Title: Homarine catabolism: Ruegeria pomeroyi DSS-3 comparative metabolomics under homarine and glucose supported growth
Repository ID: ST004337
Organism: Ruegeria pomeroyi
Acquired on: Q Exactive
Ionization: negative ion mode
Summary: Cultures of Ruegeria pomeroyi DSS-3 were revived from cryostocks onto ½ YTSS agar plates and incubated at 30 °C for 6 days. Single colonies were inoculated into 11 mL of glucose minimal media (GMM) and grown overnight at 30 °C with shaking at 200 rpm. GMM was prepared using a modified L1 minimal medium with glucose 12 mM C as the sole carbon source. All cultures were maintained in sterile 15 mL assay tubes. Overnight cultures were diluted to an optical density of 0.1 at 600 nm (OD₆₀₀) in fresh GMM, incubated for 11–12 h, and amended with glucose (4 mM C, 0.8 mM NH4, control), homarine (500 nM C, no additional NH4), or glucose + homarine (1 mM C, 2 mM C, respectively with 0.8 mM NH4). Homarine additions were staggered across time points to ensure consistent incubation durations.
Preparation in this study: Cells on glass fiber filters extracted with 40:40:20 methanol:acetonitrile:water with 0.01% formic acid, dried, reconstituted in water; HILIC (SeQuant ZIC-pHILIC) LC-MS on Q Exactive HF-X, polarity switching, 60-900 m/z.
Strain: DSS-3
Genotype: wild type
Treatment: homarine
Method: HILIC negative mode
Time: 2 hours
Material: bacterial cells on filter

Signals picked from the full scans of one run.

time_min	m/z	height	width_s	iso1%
22.07	167.0567	3.5e4	14	-
22.09	98.0347	9.7e4	23	-
22.09	61.0269	5.3e4	21	-
22.09	115.0044	4.1e4	12	-
22.09	117.0447	3.5e4	28	-
22.09	96.0191	3.2e4	16	-
22.11	108.0191	2.4e5	20	-
22.11	138.0663	1.9e5	26	-
22.11	61.0017	1.7e5	8	-
22.11	76.9868	1.4e5	5	-
22.11	94.0034	1.2e5	9	-
22.11	76.0027	7.2e4	12	-
22.11	97.0031	6.0e4	20	-
22.11	107.0369	5.5e4	5	-
22.11	213.0880	4.0e4	6	-
22.11	108.0443	3.7e4	14	-
22.11	158.0715	3.7e4	18	-
22.11	95.0602	3.6e4	9	-
22.11	127.0138	3.5e4	16	-
22.11	218.0678	3.3e4	11	-
22.14	61.0055	4.4e4	24	-
22.17	71.0126	4.1e4	14	-
22.17	147.0191	3.2e4	19	-
22.18	61.0257	4.3e4	25	-
22.18	196.0623	3.5e4	19	-
22.20	200.0573	4.1e4	16	-
22.20	235.1210	3.3e4	15	-
22.22	82.9597	4.4e4	17	-
22.22	172.9695	4.0e4	9	-
22.23	192.0772	4.9e4	13	-
22.23	153.0660	4.5e4	10	-
22.23	185.0461	4.5e4	12	-
22.25	116.9584	4.3e4	21	-
22.26	284.2677	4.8e4	55	-
22.26	169.0510	4.6e4	19	-
22.26	272.9241	4.3e4	11	-
22.28	165.0407	4.6e4	23	-
22.29	157.0511	2.3e5	29	-
22.29	246.9298	7.4e4	81	-
22.29	346.8769	3.7e4	16	-
22.29	148.0619	3.7e4	7	-
22.29	226.0729	3.3e4	7	-
22.29	121.0590	3.2e4	8	-
22.31	179.0567	8.5e4	18	-
22.31	191.0932	7.2e4	26	-
22.31	190.0617	6.5e4	7	-
22.31	174.0777	5.4e4	29	-
22.31	176.0569	5.3e4	8	-
22.31	147.0554	4.8e4	20	-
22.31	230.1045	4.6e4	31	-
22.31	248.9731	4.4e4	12	-
22.31	123.0301	4.3e4	27	-
22.31	158.0715	4.1e4	22	-
22.31	256.8905	4.0e4	21	-
22.31	164.0651	3.6e4	25	-
22.33	149.0347	5.3e4	26	-
22.33	143.0704	4.0e4	16	-
22.34	200.0937	5.3e4	42	-
22.34	232.0838	5.0e4	25	-
22.34	126.0186	4.6e4	41	-
22.34	95.0602	4.5e4	20	-
22.34	232.9244	3.5e4	15	-
22.36	237.1243	5.3e4	41	-
22.36	241.0842	5.1e4	15	-
22.36	108.0443	4.8e4	7	-
22.36	220.0836	4.1e4	9	-
22.36	71.0126	3.4e4	9	-
22.36	229.0839	3.2e4	11	-
22.37	100.9844	1.7e5	241	-
22.37	181.0725	4.5e4	11	-
22.37	93.0445	4.2e4	20	-
22.37	172.9695	3.9e4	17	-
22.37	153.0661	3.7e4	10	-
22.37	137.0540	3.5e4	11	-
22.37	115.0290	3.3e4	15	-
22.39	162.9592	7.6e4	23	-
22.39	172.0507	4.2e4	7	-
22.40	199.0619	5.4e4	17	-
22.40	406.9022	3.7e4	11	-
22.42	180.9574	1.6e5	155	-
22.45	103.0388	3.8e4	26	-
22.47	160.9092	3.9e4	11	-
22.48	158.0351	6.5e4	44	-
22.48	243.1000	4.5e4	18	-
22.48	128.0091	3.9e4	23	-
22.48	124.0393	3.7e4	9	-
22.50	79.0289	5.1e4	20	-
22.50	96.9836	4.2e4	25	-
22.50	117.0909	3.9e4	40	-
22.51	167.0567	4.7e4	14	-
22.55	180.0408	3.1e4	19	-
22.58	214.0809	9.1e4	20	-
22.58	241.0842	4.4e4	5	-
22.59	157.0111	4.0e4	21	-
22.61	61.0269	4.1e4	18	-
22.61	272.9242	3.8e4	7	-
22.61	147.0189	3.3e4	9	-
22.64	96.0190	3.6e4	7	-
22.66	185.0462	4.0e4	6	-
22.66	226.0731	3.8e4	16	-
